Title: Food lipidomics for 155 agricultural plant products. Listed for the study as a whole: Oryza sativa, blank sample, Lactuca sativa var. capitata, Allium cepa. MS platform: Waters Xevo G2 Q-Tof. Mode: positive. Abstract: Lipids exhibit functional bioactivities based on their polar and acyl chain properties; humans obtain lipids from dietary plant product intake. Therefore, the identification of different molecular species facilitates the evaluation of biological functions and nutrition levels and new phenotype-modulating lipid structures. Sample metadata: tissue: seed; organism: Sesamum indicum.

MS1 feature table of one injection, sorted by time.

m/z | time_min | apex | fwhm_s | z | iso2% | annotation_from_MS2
917.715 | 6.63 | 1.7e3 | 8 | 1 | - |
833.253 | 6.63 | 1.7e3 | 5 | - | - |
915.776 | 6.65 | 2.1e3 | 5 | - | - |
912.764 | 6.67 | 2.3e4 | 7 | 1 | - | C57H102NO7+
668.616 | 6.67 | 5.3e3 | 9 | 1 | 12 |
953.799 | 6.67 | 2.5e3 | 4 | 1 | - |
920.735 | 6.79 | 1.9e3 | 5 | - | - |
956.811 | 6.79 | 1.8e3 | 13 | - | - |
910.748 | 6.80 | 9.3e3 | 9 | 1 | - |
920.747 | 6.80 | 1.8e3 | 4 | - | - |
696.683 | 6.84 | 3.4e3 | 4 | 1 | - |
697.685 | 6.84 | 1.6e3 | 6 | - | - |
862.746 | 6.86 | 4.7e3 | 6 | 1 | 22 |
914.779 | 6.87 | 3.4e4 | 16 | 1 | - | C57H104NO7+
919.738 | 6.87 | 3.6e3 | 15 | - | - |
955.802 | 6.87 | 3.2e3 | 10 | - | - |
860.732 | 6.87 | 3.0e3 | 7 | - | - |
930.779 | 6.87 | 3.0e3 | 11 | 1 | - |
863.740 | 6.87 | 2.3e3 | 8 | - | - |
912.747 | 6.89 | 1.8e3 | 7 | - | - |
572.540 | 6.90 | 8.6e3 | 5 | - | - |
929.788 | 6.90 | 2.1e3 | 9 | - | - |
888.762 | 6.91 | 2.2e4 | 7 | 1 | - |
893.709 | 6.95 | 1.8e3 | 7 | - | - |
149.931 | 6.98 | 2.1e3 | 23 | - | - |
886.749 | 7.01 | 4.6e3 | 12 | - | - |
786.658 | 7.01 | 2.2e3 | 4 | 1 | - |
399.343 | 7.01 | 1.7e3 | 13 | - | - |
251.187 | 7.03 | 1.8e3 | 31 | - | - |
427.376 | 7.04 | 2.0e3 | 26 | - | - |
887.751 | 7.05 | 2.7e3 | 15 | - | - |
420.313 | 7.07 | 1.9e3 | 7 | - | - |
916.794 | 7.08 | 4.4e4 | 12 | 1 | - | C57H106NO7+
957.826 | 7.08 | 3.1e3 | 13 | - | - |
958.818 | 7.08 | 2.7e3 | 10 | - | - |
921.751 | 7.10 | 3.3e3 | 10 | - | - |
931.810 | 7.10 | 2.0e3 | 14 | - | - |
890.780 | 7.11 | 2.1e4 | 14 | 1 | - | C55H104NO7+
895.732 | 7.11 | 2.7e3 | 12 | 1 | - |
908.263 | 7.11 | 2.0e3 | 5 | - | - |
907.265 | 7.11 | 1.8e3 | 5 | - | - |
922.737 | 7.11 | 1.7e3 | 9 | - | - |
864.764 | 7.13 | 2.5e3 | 11 | 1 | - |
932.803 | 7.15 | 1.7e3 | 15 | - | - |
912.764 | 7.18 | 6.6e4 | 7 | 1 | - |
953.792 | 7.18 | 6.0e3 | 7 | 1 | 22 |
954.789 | 7.18 | 4.7e3 | 8 | 1 | - |
917.709 | 7.18 | 3.6e3 | 8 | - | - |
190.959 | 7.30 | 1.7e3 | 37 | - | - |
722.663 | 7.31 | 1.7e3 | 5 | 1 | - |
892.794 | 7.32 | 1.2e4 | 13 | 1 | - | C55H106NO7+
420.319 | 7.32 | 1.9e3 | 46 | - | - |
788.675 | 7.34 | 2.4e3 | 5 | 1 | - |
944.827 | 7.36 | 6.8e3 | 7 | 1 | 21 |
574.554 | 7.36 | 3.8e3 | 6 | - | - |
149.932 | 7.36 | 2.2e3 | 21 | - | - |
918.807 | 7.38 | 3.2e4 | 12 | 1 | 21 |
923.769 | 7.38 | 2.4e3 | 5 | 1 | 27 |
888.763 | 7.43 | 2.3e4 | 7 | 1 | - | C55H102NO7+
894.796 | 7.43 | 2.3e3 | 11 | - | - |
897.749 | 7.43 | 1.7e3 | 15 | - | - |
929.793 | 7.45 | 2.6e3 | 9 | 1 | - |
924.782 | 7.45 | 1.8e3 | 9 | - | - |
914.776 | 7.47 | 6.8e4 | 9 | 1 | - | C57H104NO7+
955.805 | 7.47 | 6.6e3 | 8 | 1 | 30 |
921.819 | 7.47 | 1.9e3 | 11 | - | - |
920.735 | 7.50 | 1.8e3 | 12 | - | - |
841.706 | 7.54 | 5.3e3 | 5 | 1 | - |
190.958 | 7.54 | 2.0e3 | 49 | - | - |
982.275 | 7.55 | 2.7e3 | 5 | - | - |
980.275 | 7.56 | 3.1e3 | 5 | - | - |
399.350 | 7.56 | 1.7e3 | 7 | 1 | - |
981.276 | 7.57 | 3.2e3 | 5 | - | - |
790.686 | 7.57 | 2.7e3 | 4 | 1 | 25 |
894.806 | 7.60 | 4.6e3 | 6 | 1 | - |
420.317 | 7.60 | 1.9e3 | 51 | - | - |
915.779 | 7.63 | 2.1e3 | 2 | - | - |
920.821 | 7.64 | 1.2e4 | 9 | 1 | 22 |
816.701 | 7.64 | 4.4e3 | 5 | 1 | 17 |
925.782 | 7.64 | 1.7e3 | 3 | - | - |
946.841 | 7.65 | 7.3e3 | 5 | 1 | 20 |
864.759 | 7.65 | 2.4e3 | 6 | 1 | - |
890.776 | 7.67 | 1.7e4 | 9 | 1 | - |
931.810 | 7.69 | 2.5e3 | 10 | - | - |
972.851 | 7.69 | 2.2e3 | 6 | 1 | - |
893.764 | 7.70 | 2.9e3 | 7 | - | - |
916.791 | 7.72 | 4.5e4 | 10 | 1 | 24 | C57H106NO7+
957.819 | 7.72 | 4.8e3 | 12 | 1 | - |
740.675 | 7.72 | 1.8e3 | 11 | 1 | 12 |
427.374 | 7.74 | 1.7e3 | 6 | - | - |
842.720 | 7.81 | 2.2e4 | 6 | 1 | 15 |
868.735 | 7.85 | 3.5e4 | 6 | 1 | 19 | TG 52:6, C55H94O6 [M+NH4]+
910.768 | 7.85 | 2.3e3 | 9 | - | - |
873.694 | 7.85 | 2.0e3 | 6 | - | - |
228.198 | 7.85 | 2.0e3 | 10 | - | - |
602.585 | 7.87 | 4.3e4 | 7 | 1 | 10 |
273.258 | 7.87 | 3.9e3 | 5 | - | - |
693.453 | 7.87 | 3.0e3 | 5 | - | - |
330.338 | 7.87 | 2.8e3 | 5 | - | - |
754.689 | 7.87 | 2.1e3 | 12 | 1 | - |
427.379 | 7.87 | 2.0e3 | 19 | - | - |
942.809 | 7.87 | 1.9e3 | 4 | 1 | - |
399.347 | 7.87 | 1.8e3 | 25 | 1 | - |
792.704 | 7.89 | 3.5e3 | 9 | 1 | - |
290.281 | 7.89 | 3.0e3 | 5 | - | - |
643.612 | 7.89 | 1.9e3 | 7 | - | - |
892.793 | 7.94 | 1.1e4 | 7 | 1 | - |
915.678 | 7.94 | 4.8e3 | 8 | 1 | - |
948.856 | 7.94 | 4.8e3 | 9 | 1 | - |
1010.838 | 7.94 | 2.8e3 | 8 | - | - |
894.750 | 7.96 | 4.7e5 | 7 | 1 | 21 |
935.776 | 7.96 | 2.8e4 | 7 | 1 | 26 |
899.705 | 7.96 | 1.1e4 | 8 | 1 | - |
908.772 | 7.96 | 4.6e3 | 8 | 1 | - |
923.796 | 7.96 | 2.0e3 | 10 | - | - |
918.809 | 8.00 | 2.8e4 | 6 | 1 | 25 | C57H108NO7+
960.821 | 8.00 | 2.3e3 | 12 | - | - |
959.838 | 8.00 | 2.1e3 | 12 | - | - |
882.751 | 8.02 | 2.4e4 | 8 | 1 | 20 | C56H100NO6+
856.734 | 8.02 | 7.3e3 | 6 | 1 | 23 |
780.706 | 8.02 | 3.0e3 | 11 | 1 | - |
818.720 | 8.05 | 5.9e3 | 10 | 1 | 19 |
880.717 | 8.05 | 5.0e3 | 5 | - | - |
844.735 | 8.06 | 4.5e4 | 8 | 1 | 19 | TG 50:4, C53H94O6 [M+NH4]+
886.770 | 8.06 | 3.1e3 | 6 | - | - |
706.649 | 8.09 | 2.1e3 | 4 | 1 | - |
875.705 | 8.10 | 9.4e3 | 5 | - | - |
892.683 | 8.10 | 2.1e3 | 5 | - | - |
806.724 | 8.10 | 1.9e3 | 9 | 1 | - |
870.751 | 8.12 | 2.3e5 | 8 | 1 | 20 | TG 52:5, C55H96O6 [M+NH4]+
911.778 | 8.12 | 1.5e4 | 8 | 1 | 21 | C57H103N2O6+
768.706 | 8.12 | 2.6e3 | 11 | 1 | - |
896.768 | 8.21 | 5.5e6 | 9 | 1 | 25 | TG 54:6, C57H98O6 [M+NH4]+
897.130 | 8.21 | 1.6e5 | 7 | 1 | 67 |
897.650 | 8.21 | 8.9e4 | 8 | 1 | - |
897.909 | 8.21 | 6.9e4 | 8 | - | - |
900.108 | 8.21 | 5.4e4 | 5 | - | - |
899.364 | 8.21 | 4.6e4 | 5 | - | - |
987.637 | 8.21 | 9.8e3 | 9 | 1 | - |
901.088 | 8.21 | 7.0e3 | 7 | - | - |
879.737 | 8.21 | 5.5e3 | 7 | 1 | 25 |
895.833 | 8.21 | 2.6e3 | 9 | - | - |
902.809 | 8.21 | 2.2e3 | 9 | - | - |
937.794 | 8.24 | 1.4e5 | 9 | 1 | 23 | C59H105N2O6+
985.637 | 8.24 | 8.7e3 | 7 | - | - |
1012.850 | 8.24 | 6.0e3 | 10 | 1 | 38 |
896.377 | 8.24 | 5.6e3 | 6 | - | - |
1026.869 | 8.24 | 4.5e3 | 10 | 1 | - |
897.232 | 8.24 | 3.6e3 | 9 | - | - |
599.501 | 8.24 | 2.4e3 | 8 | - | - |
924.799 | 8.27 | 6.0e3 | 10 | 1 | - |
1040.643 | 8.27 | 2.1e3 | 7 | - | - |
896.861 | 8.29 | 1.3e4 | 7 | - | - |
910.784 | 8.29 | 6.3e3 | 15 | - | - |
967.817 | 8.29 | 2.8e3 | 9 | - | - |
966.811 | 8.29 | 2.7e3 | 10 | - | - |
858.751 | 8.30 | 8.9e3 | 7 | - | - |
901.720 | 8.30 | 8.3e3 | 18 | 1 | - |
917.698 | 8.30 | 5.1e3 | 6 | 1 | 17 |
884.766 | 8.33 | 6.1e4 | 7 | 1 | 19 |
820.735 | 8.33 | 1.4e4 | 8 | 1 | 21 | TG 48:2, C51H94O6 [M+NH4]+
920.823 | 8.33 | 2.7e3 | 10 | - | - |
391.283 | 8.37 | 6.4e3 | 10 | 1 | - |
921.825 | 8.37 | 4.2e3 | 11 | - | - |
782.719 | 8.37 | 3.3e3 | 9 | - | - |
846.751 | 8.40 | 1.3e5 | 8 | 1 | - | TG 50:3, C53H96O6 [M+NH4]+
630.617 | 8.40 | 2.1e4 | 8 | 1 | - |
849.759 | 8.40 | 6.3e3 | 8 | - | - |
808.735 | 8.40 | 3.2e3 | 9 | 1 | - |
861.764 | 8.40 | 2.4e3 | 7 | - | - |
878.732 | 8.43 | 4.7e3 | 7 | - | - |
913.794 | 8.45 | 1.1e5 | 9 | 1 | 22 |
988.851 | 8.45 | 5.8e3 | 13 | - | - |
1003.870 | 8.45 | 2.0e3 | 11 | - | - |
943.806 | 8.45 | 1.8e3 | 11 | - | - |
708.654 | 8.45 | 1.7e3 | 7 | - | - |
872.768 | 8.48 | 4.5e6 | 8 | 1 | 20 |
873.093 | 8.48 | 2.9e4 | 6 | - | - |
873.006 | 8.48 | 5.7e3 | 6 | - | - |
961.640 | 8.48 | 5.0e3 | 6 | - | - |
873.495 | 8.48 | 3.5e3 | 9 | - | - |
898.784 | 8.55 | 5.8e6 | 10 | 1 | 26 | TG 54:5, C57H100O6 [M+NH4]+
899.147 | 8.55 | 1.7e5 | 10 | 1 | 68 |
900.660 | 8.55 | 8.0e4 | 11 | - | - |
899.925 | 8.55 | 7.4e4 | 6 | - | - |
901.382 | 8.55 | 5.2e4 | 6 | - | - |
900.393 | 8.55 | 4.4e4 | 8 | - | - |
902.366 | 8.55 | 3.5e4 | 6 | - | - |
899.354 | 8.55 | 2.7e4 | 8 | - | - |
987.655 | 8.55 | 6.1e3 | 8 | 1 | - |
601.518 | 8.55 | 2.2e3 | 8 | - | - |
599.501 | 8.55 | 2.1e3 | 10 | - | - |
897.614 | 8.55 | 1.6e3 | 8 | - | - |
939.810 | 8.59 | 1.5e5 | 10 | 1 | 22 | C59H107N2O6+
989.653 | 8.59 | 8.6e3 | 12 | 1 | - |
1014.864 | 8.59 | 7.4e3 | 8 | 1 | - |
1028.885 | 8.59 | 5.6e3 | 8 | 1 | - |
969.827 | 8.59 | 1.7e3 | 14 | - | - |
860.768 | 8.62 | 1.3e4 | 10 | 1 | - | C54H102NO6+
924.799 | 8.65 | 4.8e4 | 8 | 1 | 25 | C59H106NO6+
904.742 | 8.65 | 4.8e3 | 8 | 1 | - |
419.317 | 8.65 | 3.4e3 | 14 | - | - |
796.734 | 8.65 | 2.3e3 | 14 | - | - |
822.752 | 8.68 | 1.6e4 | 8 | 1 | 16 | TG 48:1, C51H96O6 [M+NH4]+
391.283 | 8.68 | 5.5e3 | 14 | 1 | - |
810.756 | 8.68 | 1.7e3 | 15 | - | - |
149.934 | 8.68 | 1.7e3 | 27 | - | - |
886.784 | 8.72 | 1.0e5 | 10 | 1 | 23 | TG 53:4, C56H100O6 [M+NH4]+
862.776 | 8.72 | 3.9e3 | 14 | - | - |
848.768 | 8.75 | 1.3e6 | 6 | 1 | 18 | TG 50:2, C53H98O6 [M+NH4]+
889.794 | 8.75 | 6.0e4 | 8 | 1 | 18 | C55H105N2O6+
912.801 | 8.75 | 2.0e4 | 8 | - | - |
978.863 | 8.75 | 2.1e3 | 6 | - | - |
875.167 | 8.78 | 1.3e4 | 9 | - | - |
874.783 | 8.82 | 4.6e6 | 9 | 1 | 20 | TG 52:3, C55H100O6 [M+NH4]+
915.809 | 8.82 | 1.0e5 | 13 | 1 | 22 | C57H107N2O6+
990.862 | 8.82 | 5.6e3 | 9 | 1 | 35 |
965.653 | 8.82 | 4.6e3 | 9 | - | - |
873.793 | 8.82 | 3.3e3 | 13 | - | - |
901.055 | 8.86 | 4.7e3 | 14 | - | - |
900.799 | 8.89 | 5.2e6 | 12 | 1 | 23 |
902.167 | 8.89 | 1.2e5 | 8 | 2 | - |
903.158 | 8.89 | 8.9e4 | 8 | - | - |
901.682 | 8.89 | 8.6e4 | 10 | 1 | - |
904.145 | 8.89 | 4.3e4 | 8 | - | - |
903.399 | 8.89 | 3.6e4 | 8 | - | - |
903.658 | 8.89 | 2.2e4 | 6 | - | - |
904.385 | 8.89 | 2.1e4 | 6 | - | - |
901.365 | 8.89 | 1.4e4 | 8 | - | - |
991.668 | 8.89 | 6.8e3 | 12 | 1 | - |
1030.896 | 8.89 | 4.7e3 | 14 | 1 | - |
601.528 | 8.89 | 2.3e3 | 11 | - | - |
603.532 | 8.89 | 1.7e3 | 8 | - | - |
941.825 | 8.93 | 1.2e5 | 12 | 1 | 21 |
902.913 | 8.93 | 8.9e4 | 8 | - | - |
900.679 | 8.93 | 6.9e4 | 12 | - | - |
901.941 | 8.93 | 6.6e4 | 10 | - | - |
900.944 | 8.93 | 3.0e4 | 8 | 2 | - |
1016.879 | 8.93 | 6.9e3 | 12 | 1 | - |
989.670 | 8.93 | 4.7e3 | 10 | 1 | - |
900.895 | 8.96 | 1.3e4 | 21 | - | - |
944.828 | 8.96 | 6.5e3 | 16 | - | - |
901.269 | 8.96 | 3.7e3 | 10 | - | - |
926.815 | 8.99 | 1.7e5 | 10 | 1 | 27 | TG 56:5, C59H104O6 [M+NH4]+
862.784 | 9.02 | 2.1e4 | 10 | 1 | 21 |
967.843 | 9.02 | 7.7e3 | 12 | - | - |
888.800 | 9.06 | 1.1e5 | 8 | 1 | 21 | TG 53:3, C56H102O6 [M+NH4]+
824.768 | 9.06 | 2.0e4 | 6 | - | - |
391.285 | 9.06 | 4.7e3 | 14 | - | - |
678.616 | 9.06 | 3.8e3 | 6 | - | - |
931.836 | 9.06 | 1.8e3 | 10 | - | - |
850.784 | 9.13 | 9.3e5 | 8 | 1 | 18 |
891.812 | 9.13 | 3.8e4 | 10 | 1 | - |
914.816 | 9.13 | 2.3e4 | 10 | 1 | - |
952.834 | 9.13 | 2.5e3 | 8 | - | - |
992.887 | 9.16 | 5.1e3 | 11 | 1 | 18 |
577.516 | 9.16 | 4.1e3 | 8 | 1 | - |
967.679 | 9.16 | 3.3e3 | 9 | - | - |
876.800 | 9.20 | 3.1e6 | 9 | 1 | 18 | TG 52:2, C55H102O6 [M+NH4]+
917.826 | 9.20 | 8.0e4 | 11 | 1 | 21 | C57H109N2O6+
879.134 | 9.20 | 1.6e4 | 6 | - | - |
877.452 | 9.20 | 4.8e3 | 9 | - | - |
1006.901 | 9.20 | 3.4e3 | 11 | - | - |
603.534 | 9.23 | 4.4e3 | 11 | 1 | - |
1020.892 | 9.23 | 1.6e3 | 12 | - | - |
902.816 | 9.27 | 4.1e6 | 10 | 1 | 20 | TG 54:3, C57H104O6 [M+NH4]+
903.187 | 9.27 | 7.2e4 | 11 | - | - |
904.186 | 9.27 | 7.1e4 | 12 | - | - |
904.928 | 9.27 | 6.2e4 | 8 | - | - |
903.703 | 9.27 | 5.6e4 | 10 | 1 | - |
905.176 | 9.27 | 5.2e4 | 10 | - | - |
903.961 | 9.27 | 3.8e4 | 10 | - | - |
903.148 | 9.27 | 2.6e4 | 10 | - | - |
906.164 | 9.27 | 1.5e4 | 7 | - | - |
905.418 | 9.27 | 1.1e4 | 7 | - | - |
902.554 | 9.27 | 1.1e4 | 14 | - | - |
1032.919 | 9.27 | 4.2e3 | 10 | 1 | - |
943.842 | 9.31 | 1.0e5 | 12 | 1 | 25 | C59H111N2O6+
902.613 | 9.31 | 1.4e4 | 14 | - | - |
1018.901 | 9.31 | 5.9e3 | 12 | - | - |
993.689 | 9.31 | 5.4e3 | 10 | 1 | - |
991.690 | 9.31 | 4.2e3 | 8 | 1 | - |
692.633 | 9.34 | 6.1e3 | 12 | 1 | - |
972.856 | 9.34 | 2.7e3 | 16 | 1 | 46 |
923.748 | 9.34 | 2.2e3 | 12 | - | - |
866.794 | 9.34 | 2.0e3 | 12 | - | - |
864.800 | 9.37 | 1.3e4 | 12 | - | - |
907.771 | 9.37 | 5.6e3 | 6 | - | - |
890.816 | 9.44 | 6.1e4 | 10 | 1 | 19 | TG 53:2, C56H104O6 [M+NH4]+
928.831 | 9.47 | 5.3e5 | 10 | 1 | 22 | TG 56:4, C59H106O6 [M+NH4]+
969.857 | 9.47 | 2.9e4 | 10 | 1 | 26 | C61H113N2O6+
933.784 | 9.47 | 7.9e3 | 14 | - | - |
950.767 | 9.47 | 1.9e3 | 8 | - | - |
680.634 | 9.51 | 1.9e4 | 8 | 1 | 12 |
954.848 | 9.51 | 8.9e3 | 10 | 1 | - |
383.366 | 9.51 | 4.2e3 | 10 | - | - |
956.866 | 9.51 | 2.7e3 | 10 | 1 | - |
916.831 | 9.54 | 2.3e4 | 16 | 1 | - | TG 55:3, C58H106O6 [M+NH4]+
852.800 | 9.57 | 1.9e4 | 8 | - | - |
919.844 | 9.60 | 4.0e4 | 10 | 1 | - | C57H111N2O6+
994.899 | 9.60 | 3.2e3 | 8 | 1 | - |
899.760 | 9.60 | 2.7e3 | 8 | - | - |
949.865 | 9.60 | 2.4e3 | 8 | - | - |
878.816 | 9.64 | 8.5e5 | 8 | 1 | 19 | TG 52:1, C55H104O6 [M+NH4]+
1034.919 | 9.67 | 2.9e3 | 8 | - | - |
993.707 | 9.67 | 2.2e3 | 6 | 1 | 103 |
605.549 | 9.67 | 1.8e3 | 10 | - | - |
904.830 | 9.71 | 2.2e6 | 10 | 1 | 18 | TG 54:2, C57H106O6 [M+NH4]+
945.857 | 9.71 | 6.6e4 | 12 | 1 | 23 | C59H113N2O6+
694.647 | 9.71 | 2.1e4 | 12 | 1 | 14 | C47H84NO2+
905.166 | 9.71 | 1.6e4 | 6 | - | - |
942.841 | 9.71 | 5.4e3 | 14 | 1 | - |
1020.913 | 9.71 | 4.9e3 | 12 | 1 | 21 |
397.382 | 9.71 | 4.3e3 | 10 | - | - |
905.493 | 9.71 | 2.3e3 | 12 | 1 | - |
900.804 | 9.71 | 2.3e3 | 38 | - | - |
975.868 | 9.71 | 1.8e3 | 12 | 1 | - |
907.430 | 9.71 | 1.7e3 | 10 | - | - |
925.754 | 9.74 | 2.7e3 | 10 | - | - |
909.785 | 9.78 | 7.2e3 | 14 | 1 | - |
901.804 | 9.78 | 2.7e3 | 14 | - | - |
899.794 | 9.78 | 2.1e3 | 10 | - | - |
898.774 | 9.78 | 2.0e3 | 19 | - | - |
930.847 | 9.81 | 5.0e5 | 9 | 1 | 22 |
931.659 | 9.81 | 2.0e3 | 11 | - | - |
971.874 | 9.84 | 2.4e4 | 9 | 1 | 28 | C61H115N2O6+
935.803 | 9.84 | 1.0e4 | 10 | 1 | - |
934.849 | 9.84 | 4.1e3 | 18 | - | - |
944.859 | 9.84 | 3.3e3 | 12 | - | - |
1046.930 | 9.84 | 2.5e3 | 8 | - | - |
951.777 | 9.87 | 3.2e3 | 8 | 1 | 25 |
892.831 | 9.90 | 1.1e4 | 9 | 1 | 27 | C56H110NO6+
251.186 | 9.90 | 1.7e3 | 10 | - | - |
956.862 | 9.96 | 1.2e5 | 7 | 1 | 26 | TG 58:4, C61H110O6 [M+NH4]+
982.878 | 9.96 | 1.8e4 | 7 | 1 | 27 | C63H116NO6+
997.893 | 9.96 | 8.8e3 | 7 | 1 | 32 |
961.821 | 9.96 | 5.5e3 | 7 | 1 | - |
920.849 | 9.96 | 2.5e3 | 9 | - | - |
918.845 | 9.98 | 1.1e4 | 12 | - | - | TG 55:2, C58H108O6 [M+NH4]+
977.785 | 9.98 | 1.7e3 | 7 | 1 | - |
902.801 | 10.00 | 2.1e3 | 10 | - | - |
228.196 | 10.00 | 1.7e3 | 11 | - | - |
902.818 | 10.02 | 2.2e3 | 13 | - | - |
399.352 | 10.02 | 1.7e3 | 7 | 1 | - |
427.378 | 10.03 | 2.1e3 | 12 | - | - |
1008.896 | 10.05 | 2.3e3 | 6 | 1 | - |
880.830 | 10.07 | 1.2e4 | 7 | 1 | - | TG 52:0, C55H106O6 [M+NH4]+
944.862 | 10.08 | 7.4e3 | 6 | 1 | 27 |
911.803 | 10.10 | 9.7e3 | 10 | - | - |
927.774 | 10.10 | 3.3e3 | 8 | 1 | - |
906.846 | 10.12 | 4.6e5 | 8 | 1 | 21 | TG 54:1, C57H108O6 [M+NH4]+
947.873 | 10.12 | 2.3e4 | 9 | 1 | 26 | C59H115N2O6+
920.860 | 10.12 | 3.7e3 | 16 | 1 | 30 |
1022.930 | 10.12 | 2.8e3 | 8 | 1 | 17 |
895.828 | 10.12 | 2.1e3 | 9 | - | - |
913.807 | 10.12 | 1.8e3 | 9 | - | - |
932.736 | 10.18 | 2.2e3 | 11 | - | - |
932.863 | 10.21 | 3.2e5 | 11 | 1 | 23 | TG 56:2, C59H110O6 [M+NH4]+
933.742 | 10.21 | 2.6e3 | 12 | - | - |
1049.935 | 10.21 | 2.1e3 | 9 | - | - |
973.889 | 10.24 | 1.8e4 | 10 | 1 | 27 | C61H117N2O6+
970.875 | 10.24 | 1.5e4 | 9 | 1 | 29 | TG 59:4, C62H112O6 [M+NH4]+
937.820 | 10.24 | 8.5e3 | 12 | 1 | - |
953.798 | 10.24 | 2.7e3 | 9 | 1 | - |
696.663 | 10.24 | 2.6e3 | 10 | 1 | - |
946.884 | 10.24 | 2.6e3 | 10 | - | - |
1048.948 | 10.24 | 1.7e3 | 11 | - | - |
251.185 | 10.27 | 1.9e3 | 44 | - | - |
985.898 | 10.30 | 1.4e4 | 7 | - | - |
420.316 | 10.32 | 1.7e3 | 40 | - | - |
171.149 | 10.32 | 1.7e3 | 49 | - | - |
958.879 | 10.34 | 9.6e4 | 7 | 1 | 27 | TG 58:3, C61H112O6 [M+NH4]+
963.836 | 10.34 | 4.7e3 | 8 | 1 | 20 |
999.906 | 10.35 | 7.6e3 | 10 | 1 | 27 |
190.958 | 10.35 | 2.4e3 | 44 | - | - |
920.865 | 10.38 | 5.2e3 | 7 | 1 | - |
1015.848 | 10.40 | 1.8e3 | 8 | - | - |
1010.911 | 10.43 | 5.0e4 | 6 | 1 | 29 | TG 62:5, C65H116O6 [M+NH4]+
1015.864 | 10.43 | 2.4e3 | 5 | 1 | - |
1051.937 | 10.44 | 4.1e3 | 6 | 1 | - |
984.895 | 10.47 | 6.0e4 | 7 | 1 | 26 | TG 60:4, C63H114O6 [M+NH4]+
1025.923 | 10.47 | 4.8e3 | 7 | 1 | - |
946.880 | 10.53 | 1.1e4 | 8 | 1 | 21 | C60H116NO6+
392.287 | 10.54 | 2.3e3 | 50 | - | - |
427.379 | 10.56 | 2.2e3 | 29 | - | - |
420.319 | 10.56 | 1.9e3 | 30 | - | - |
972.895 | 10.58 | 1.6e4 | 7 | 1 | 26 | TG 59:3, C62H114O6 [M+NH4]+
908.864 | 10.58 | 6.7e3 | 8 | 1 | 12 |
934.879 | 10.62 | 1.1e5 | 7 | 1 | 24 |
975.906 | 10.62 | 9.4e3 | 10 | 1 | - |
939.834 | 10.62 | 4.6e3 | 8 | 1 | 35 |
955.801 | 10.62 | 1.8e3 | 9 | - | - |
898.788 | 10.68 | 9.1e3 | 9 | 1 | - |
902.813 | 10.68 | 7.2e3 | 10 | 1 | - |
874.788 | 10.68 | 3.7e3 | 7 | 1 | - |
872.770 | 10.68 | 3.0e3 | 9 | - | - |
876.809 | 10.68 | 2.4e3 | 9 | 1 | 38 |
981.817 | 10.70 | 1.8e3 | 8 | - | - |
960.895 | 10.72 | 7.5e4 | 11 | 1 | 26 | TG 58:2, C61H114O6 [M+NH4]+
998.910 | 10.72 | 1.0e4 | 7 | 1 | 23 | C64H120NO6+
